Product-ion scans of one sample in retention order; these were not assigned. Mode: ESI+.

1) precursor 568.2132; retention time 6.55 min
156.0768:205 173.1047:181 254.0990:305 255.1017:198 293.2129:191 337.1038:999 337.1704:194 338.1057:261 365.1358:473 373.2550:191

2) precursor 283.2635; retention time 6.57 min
85.1035:749 157.1248:749 163.1488:645 184.8355:759 185.1546:666 186.1081:635 199.1742:655 205.1910:885 209.1113:624 247.2483:999

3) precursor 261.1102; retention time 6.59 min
143.9975:234 145.0181:214 159.1218:169 175.0038:146 175.0958:195 183.0289:198 203.9768:156 222.1781:185 259.1217:198 261.1140:999

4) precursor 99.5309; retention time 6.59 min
79.0170:999 98.0210:636

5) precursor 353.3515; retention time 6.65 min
97.0451:247 97.1038:300 113.0735:242 163.0836:178 267.0675:173 271.1215:186 292.2672:178 295.2883:210 331.3002:236 353.3528:999

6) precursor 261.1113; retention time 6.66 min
95.0518:153 125.0962:113 136.0743:124 186.1137:104 210.1680:99 227.1309:126 242.1308:97 243.1280:120 249.0414:142 261.1129:999

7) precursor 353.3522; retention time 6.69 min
99.0591:166 113.0800:228 127.0920:161 266.2917:156 285.0691:163 320.1983:178 330.9964:168 331.2946:218 332.3076:156 353.3546:999

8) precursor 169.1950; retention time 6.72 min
84.9587:701 85.1054:999 109.0404:597 123.0895:373 143.0852:328 167.0429:745

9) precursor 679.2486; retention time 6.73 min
206.9806:49 290.9669:42 323.2293:42 337.1048:653 338.1054:61 365.1360:999 366.1371:364 367.3707:52 367.8701:40 393.2516:49

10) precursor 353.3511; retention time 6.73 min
101.0438:279 189.0517:279 238.8685:249 271.1543:253 310.2931:253 331.3012:738 332.3094:236 334.3069:249 340.1082:296 353.3534:999

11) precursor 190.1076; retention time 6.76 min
87.0412:386 105.9585:379 130.0862:999 133.0206:510 143.9639:351 160.0056:427 169.0762:407 173.0705:310 184.1304:427 190.1053:847

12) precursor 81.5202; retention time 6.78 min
79.0169:999 79.7236:590

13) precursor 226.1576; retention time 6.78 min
81.9779:221 99.9733:221 100.0469:246 107.0810:342 141.9860:238 204.9147:225 209.1487:242 212.1582:294 221.1477:260 226.1608:999

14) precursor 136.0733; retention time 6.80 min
99.8561:71 108.0605:266 133.9740:342 136.0733:999

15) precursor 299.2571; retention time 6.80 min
107.0851:592 141.1368:611 152.1252:685 163.1546:675 211.0678:675 239.2386:786 256.1281:666 257.2422:602 281.2504:999 283.1763:888

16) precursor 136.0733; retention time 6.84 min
104.0375:120 114.9630:504 118.0209:427 136.0768:999

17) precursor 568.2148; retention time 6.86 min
172.0988:256 235.1161:159 243.1930:161 254.1011:228 255.1044:154 298.9706:154 337.1069:999 338.1047:246 355.2188:159 387.0703:151

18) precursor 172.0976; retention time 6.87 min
87.0459:354 105.0356:425 114.0896:496 130.0905:404 131.9293:241 132.0047:545 152.9505:255 155.1096:248 163.9685:531 172.1013:999

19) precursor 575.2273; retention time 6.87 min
261.1100:424 282.1192:165 324.7610:162 337.1063:999 365.1385:820 366.1359:167 422.1881:165 437.8336:167 454.2298:199 573.4230:225

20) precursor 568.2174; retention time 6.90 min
112.0927:198 119.8967:173 172.0981:229 254.0952:393 261.1138:189 267.0191:176 337.1043:999 338.1102:280 365.1358:358 471.3634:185

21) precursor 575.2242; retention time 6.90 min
252.9281:235 261.1103:625 298.8883:197 308.1746:264 317.1815:222 323.0596:248 337.1031:999 338.1043:390 365.1383:437 366.1414:201

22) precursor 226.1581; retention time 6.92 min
105.0337:309 149.0595:355 159.0617:340 164.9247:294 173.1310:284 203.1345:320 209.1546:385 214.1382:284 219.0627:325 226.1568:999

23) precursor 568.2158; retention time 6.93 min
112.0948:203 230.9311:172 251.1260:172 254.1011:518 337.1086:999 338.1041:541 365.1326:206 366.9672:180 469.0570:192 486.7416:183

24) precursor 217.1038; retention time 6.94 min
93.0350:173 158.0822:148 159.0816:142 161.0991:142 175.0011:150 179.0024:150 190.9453:176 195.0528:332 205.1369:145 217.1048:999

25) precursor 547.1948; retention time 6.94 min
133.0896:266 178.1184:202 233.0746:202 283.1453:183 291.3570:212 310.0410:183 337.1033:999 338.1202:292 422.2206:206 485.6802:216

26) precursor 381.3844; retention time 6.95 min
168.0388:648 181.0519:584 253.1114:617 284.2739:712 333.2499:595 358.6997:606 364.3246:617 365.3120:617 379.1860:988 381.3860:999

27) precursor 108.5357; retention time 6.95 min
87.0050:999 98.5097:630

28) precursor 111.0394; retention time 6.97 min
79.0152:842 88.0197:956 96.0137:999 97.0294:771 98.0131:756 109.0196:999

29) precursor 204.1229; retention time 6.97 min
116.0014:385 130.0837:999 137.1036:495 139.0520:495 143.9975:532 149.1314:532 188.0879:541 188.9861:412 193.0915:467 194.1317:532

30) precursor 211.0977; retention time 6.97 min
82.0356:640 104.1288:717 105.0331:576 149.0583:999 153.0886:652 170.0896:597 181.0733:565 196.1202:608 199.1416:586 206.0264:630

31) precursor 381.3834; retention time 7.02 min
151.1508:663 172.0988:485 184.1142:633 272.1205:455 297.7647:544 333.0716:524 360.8676:455 362.2966:534 363.3002:495 381.3788:999

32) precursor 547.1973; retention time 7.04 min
91.0531:380 140.0031:357 233.0821:345 261.1354:369 273.0761:446 314.2103:345 337.1043:999 338.1104:434 397.0179:345 519.0435:380

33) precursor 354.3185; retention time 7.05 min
115.0575:288 128.1567:232 131.0880:298 142.1593:229 313.2941:381 331.3041:787 332.3034:347 333.2993:246 335.2968:208 354.3190:999

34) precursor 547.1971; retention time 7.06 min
133.1012:264 233.0812:374 239.0869:219 249.9992:280 337.1046:999 338.1042:337 343.2213:313 365.1377:317 396.1393:268 525.9473:240

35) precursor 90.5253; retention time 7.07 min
79.0276:302 88.0250:999 90.5271:348

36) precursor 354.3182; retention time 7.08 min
98.1037:966 100.0669:541 129.0540:624 193.1358:558 195.1053:533 313.2068:632 331.3071:749 332.3157:491 334.6962:500 354.3160:999

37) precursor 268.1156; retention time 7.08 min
87.0477:352 95.0809:357 101.0606:720 109.1018:402 121.1101:340 186.1118:999 212.1534:374 229.2145:921 233.1570:329 268.1161:793

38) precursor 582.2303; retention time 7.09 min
228.0846:283 239.1391:288 267.1587:336 268.1230:341 337.1062:739 338.1033:279 365.1301:999 368.7783:279 383.1181:303 580.3470:327

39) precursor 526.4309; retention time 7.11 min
212.0879:297 268.0268:244 285.1560:214 326.2638:249 327.2039:240 337.1052:375 509.4013:580 509.4501:227 511.4120:249 526.4302:999

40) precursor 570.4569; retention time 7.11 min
172.0947:241 177.1088:230 254.0996:348 259.1408:234 261.1024:348 337.1067:999 365.1368:360 551.0806:295 553.4294:241 570.4590:383

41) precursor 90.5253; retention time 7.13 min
76.4177:69 79.0170:999 88.0206:888 88.2315:416 88.3230:264 88.9313:69

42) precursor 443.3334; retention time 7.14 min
172.0991:91 190.9454:89 212.0867:77 246.1474:66 252.0371:65 257.1604:66 352.2448:82 375.3090:80 375.3591:69 443.3336:999

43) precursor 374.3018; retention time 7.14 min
106.9289:335 149.0619:754 233.0771:322 240.0869:400 246.9434:354 260.7597:374 317.2131:490 339.2875:342 369.7448:438 374.3010:999

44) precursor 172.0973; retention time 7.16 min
87.0422:999 88.0524:585 88.1139:192 112.0822:585 112.9173:596 114.0950:343 140.0338:504 154.9661:525 155.1171:434

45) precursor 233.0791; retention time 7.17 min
87.0425:161 112.1474:146 172.1024:198 173.0995:218 175.0748:143 193.1192:121 197.0124:121 230.7830:173 231.1365:121 233.0783:999

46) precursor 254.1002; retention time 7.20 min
87.0440:158 108.1495:171 131.0720:158 163.0760:148 172.0960:999 173.1031:314 212.2047:179 213.0339:164 252.1507:140 254.0990:631

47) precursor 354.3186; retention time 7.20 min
77.0080:434 99.0637:434 111.1178:455 117.0702:586 139.1481:558 331.3068:999 335.2866:544 351.3126:434 352.3105:634 354.3158:779

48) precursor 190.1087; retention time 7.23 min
87.0475:778 95.0828:384 107.9263:452 112.0758:519 122.0901:548 125.9626:509 130.0836:999 148.0893:605 166.1191:413 172.0809:461

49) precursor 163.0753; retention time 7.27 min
85.0980:297 105.0333:660 122.0690:446 128.9321:41 143.9952:339 148.0844:405 149.9654:512 163.0735:999

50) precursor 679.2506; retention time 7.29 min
337.1053:453 337.1720:56 338.1060:134 363.9452:36 365.1361:999 365.1801:42 365.2208:35 366.1391:170 367.1413:50 677.4684:80

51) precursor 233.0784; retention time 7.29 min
87.0456:175 105.0295:140 172.0961:371 173.0968:164 190.1138:167 197.0094:146 205.0202:164 209.0596:178 233.0771:999

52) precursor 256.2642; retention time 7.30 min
102.0897:218 128.0059:228 131.1061:194 142.1687:221 143.9975:194 170.0888:211 190.0727:228 201.1866:194 237.2162:200 256.2611:999

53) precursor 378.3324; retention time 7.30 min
125.0961:855 149.0246:855 149.0610:579 155.1244:710 195.1275:842 222.1547:579 245.0786:881 253.2189:592 343.2283:605 361.2950:999

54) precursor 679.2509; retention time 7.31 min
243.0998:72 280.3054:47 315.3037:49 337.1048:583 338.1071:121 365.1364:999 366.1406:229 367.1612:43 606.2769:44 677.4777:53

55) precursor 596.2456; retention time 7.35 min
172.0886:155 213.1499:170 240.0807:164 282.1283:185 292.0361:261 337.0947:284 365.1362:999 366.1508:179 473.1820:196 594.6042:149

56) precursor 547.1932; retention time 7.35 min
129.0630:492 249.0694:365 278.8892:455 284.1666:395 311.1763:425 337.1047:865 338.1046:999 352.2560:373 510.0329:432 545.3981:567

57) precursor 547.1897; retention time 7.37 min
191.1240:262 219.0861:243 277.1686:276 283.2223:238 308.1430:243 337.1066:999 365.1430:323 369.1066:262 388.3191:338 545.3934:414

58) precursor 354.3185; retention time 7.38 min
77.0045:260 78.0092:279 125.1339:326 127.1121:307 129.0675:275 154.1330:271 296.2838:303 313.1715:256 331.3016:358 354.3199:999

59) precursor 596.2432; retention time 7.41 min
137.1338:298 254.1024:339 261.0584:339 265.0084:253 337.0983:316 338.1093:253 365.1391:999 366.1390:642 459.3203:258 477.3214:330

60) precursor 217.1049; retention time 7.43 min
82.9421:272 87.0422:248 155.0601:378 159.0667:372 163.1142:219 172.1017:402 195.0442:325 204.0620:473 215.0147:225 217.1057:999

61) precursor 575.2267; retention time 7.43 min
259.1027:250 261.1107:570 313.0274:344 331.2967:245 337.1061:999 363.1834:288 365.1382:386 366.1337:288 447.0171:259 552.3187:250

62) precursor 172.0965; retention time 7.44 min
87.0014:649 87.0434:999 93.0523:575 98.9226:699 108.0896:549 130.0588:487 143.0234:549 172.0994:662

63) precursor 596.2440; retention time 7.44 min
186.1136:171 251.1163:253 258.1402:168 281.1450:186 337.1056:381 365.1357:999 366.1394:311 466.1290:161 515.3994:161 535.8972:168

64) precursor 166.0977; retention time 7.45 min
105.0324:109 124.0874:652 125.0728:140 125.9880:140 139.8597:106 143.9975:111 148.0796:133 149.0756:121 163.0240:133 166.1006:999

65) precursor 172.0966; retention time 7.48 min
87.0440:812 95.0847:858 114.0886:577 118.0597:406 127.1121:781 133.0506:656 146.0686:640 155.1169:781 167.9743:999

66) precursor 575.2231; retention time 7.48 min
261.1085:346 303.1169:211 337.1032:999 338.1043:232 339.2946:211 365.1328:923 412.9250:320 508.8974:232 511.8843:219 519.2744:219

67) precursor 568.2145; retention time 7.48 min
243.0626:207 255.0952:194 257.1060:207 294.0918:325 319.1813:253 337.1054:999 338.1107:240 339.1039:249 371.2256:325 394.1035:211

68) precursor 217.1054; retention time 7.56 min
84.9606:273 107.0544:324 144.1122:268 158.0828:285 163.8565:240 172.1009:463 175.0986:246 200.0771:340 215.0177:240 217.1028:999

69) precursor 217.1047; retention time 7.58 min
101.0598:255 105.0356:318 157.0943:340 158.0821:630 168.1007:290 171.0834:250 172.9818:238 173.1021:324 215.0905:284 217.1049:999

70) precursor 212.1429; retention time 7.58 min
125.9838:281 130.0889:356 149.0590:256 150.0606:321 169.0997:276 177.0560:296 185.1330:346 186.1054:326 195.0803:276 212.1434:999

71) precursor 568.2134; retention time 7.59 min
172.0958:191 192.0624:166 226.9480:182 252.1792:133 254.1022:186 321.1488:133 337.1041:999 338.1148:320 362.9598:133 365.1315:451

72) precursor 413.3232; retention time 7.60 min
115.0931:638 261.1099:542 313.0767:584 343.2063:606 357.0449:999 366.9631:563 377.0366:839 410.4645:627 411.4237:670 413.3195:680

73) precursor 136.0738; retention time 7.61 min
94.0619:211 100.9799:20 123.1513:125 136.0776:999

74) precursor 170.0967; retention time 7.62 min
101.0738:284 113.0546:450 153.1030:308 170.0963:999

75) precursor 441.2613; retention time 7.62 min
80.9462:358 101.0578:302 202.1042:296 210.1016:345 268.1215:370 307.2503:376 308.0384:296 341.2460:401 348.3230:333 441.2631:999

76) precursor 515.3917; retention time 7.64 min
217.0807:111 281.0716:107 283.1577:93 337.1035:139 365.1281:134 372.7827:116 455.9517:104 481.8539:95 495.3764:158 515.3915:999

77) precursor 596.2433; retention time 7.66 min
115.0760:120 251.1193:174 254.1062:232 281.1414:191 283.0883:131 285.0486:126 337.1170:114 365.1346:999 366.1419:174 581.4601:124

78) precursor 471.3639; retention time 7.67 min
142.0809:185 172.0912:145 232.0652:165 233.0900:224 240.2347:150 254.0928:180 301.1402:145 338.1094:172 469.3761:229 471.3651:999

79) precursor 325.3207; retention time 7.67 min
99.1204:314 125.0960:258 144.9222:293 175.2247:233 207.9570:276 267.2686:314 285.2792:999 286.2923:500 323.2542:245 325.3201:568

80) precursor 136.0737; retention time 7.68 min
94.0619:378 136.0724:999

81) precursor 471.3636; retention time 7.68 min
125.1383:117 151.1095:85 155.0551:104 172.0954:90 203.1797:87 240.0993:82 254.1056:92 390.1588:82 411.1777:87 471.3637:999

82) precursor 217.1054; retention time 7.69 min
101.0578:422 114.0715:366 147.0917:514 153.9381:289 157.0669:239 158.0777:352 174.9591:246 189.0845:281 217.1068:999

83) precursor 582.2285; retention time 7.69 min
90.0637:260 197.1211:251 262.1164:286 266.9929:269 267.1229:330 279.0055:304 327.2451:317 337.1044:999 339.1520:299 365.1351:599

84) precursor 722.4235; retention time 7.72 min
164.1060:58 266.1664:110 272.9219:68 295.2115:58 337.1052:999 338.1083:318 362.2936:94 365.1284:58 408.3075:131 429.2151:60

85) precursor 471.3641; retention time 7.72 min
129.1038:157 163.0812:208 230.0828:181 254.1090:162 255.1113:170 261.1023:154 261.1388:192 299.0395:162 304.0143:157 471.3631:999

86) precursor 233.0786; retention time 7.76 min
123.1028:108 151.0729:82 158.0827:104 172.0966:183 173.1085:248 190.1074:104 192.0653:106 197.1156:88 206.1007:106 233.0784:999

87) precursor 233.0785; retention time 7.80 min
158.0826:123 172.0971:345 173.1007:143 174.0790:80 176.1206:163 183.0207:68 190.1685:231 211.0217:117 217.1157:94 233.0773:999

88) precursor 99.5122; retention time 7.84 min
96.0254:999

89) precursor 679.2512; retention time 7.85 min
337.1056:390 338.1070:97 338.1692:31 365.1364:999 366.1384:252 367.1401:32 388.2681:35 551.3235:31

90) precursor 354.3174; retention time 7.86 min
99.0591:237 129.0743:278 136.9290:182 254.1213:225 284.0258:144 313.2949:464 331.3031:999 331.7526:159 332.3054:235 354.3181:729

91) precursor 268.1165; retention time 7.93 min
101.0584:350 112.0790:226 172.0053:262 172.0979:299 186.1123:547 194.0780:222 208.0920:383 238.1655:237 250.1469:233 268.1161:999

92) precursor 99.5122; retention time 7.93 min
82.8064:187 91.5034:659 99.5116:999

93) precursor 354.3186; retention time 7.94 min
89.0458:254 97.0443:272 99.0670:265 118.0921:246 313.2878:318 331.3081:999 332.3023:496 340.3174:276 345.2462:269 354.3196:492

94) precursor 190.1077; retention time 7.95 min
81.0697:267 87.0425:425 95.0828:276 117.9582:221 130.0863:366 131.9704:240 148.0844:181 163.1243:244 185.9725:140 190.1096:999

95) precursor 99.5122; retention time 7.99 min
96.9589:70 99.5119:999

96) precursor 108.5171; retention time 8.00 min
90.5038:999 90.5795:93

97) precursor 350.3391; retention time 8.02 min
95.0964:500 123.9425:530 133.0874:590 181.0788:470 299.2391:490 308.3223:879 308.3439:490 309.8978:480 333.1704:930 350.3417:999

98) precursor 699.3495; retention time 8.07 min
178.1158:96 207.1008:89 209.0021:80 243.0969:75 254.1088:75 336.0469:80 337.1049:999 338.1126:269 340.3100:77 583.3524:78

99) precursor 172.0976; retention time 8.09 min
90.9792:537 109.1027:999

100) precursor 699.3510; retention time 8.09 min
105.0336:107 230.2487:107 231.1879:142 233.1783:111 337.1040:999 338.1123:177 354.3527:107 355.2889:120 365.1466:330 366.1425:159

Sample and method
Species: Homo sapiens
Instrument: maXis (Bruker Daltonics maXis series)
Preparation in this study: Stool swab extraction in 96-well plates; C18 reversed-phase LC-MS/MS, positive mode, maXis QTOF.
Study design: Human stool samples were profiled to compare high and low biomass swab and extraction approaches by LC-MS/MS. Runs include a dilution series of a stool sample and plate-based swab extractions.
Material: human stool
Study: High/Low Biomass Swab/Extraction Study - C18-LC-MS/MS - Positive polarity
Tags: HighBiomass, LowBiomass
Accession: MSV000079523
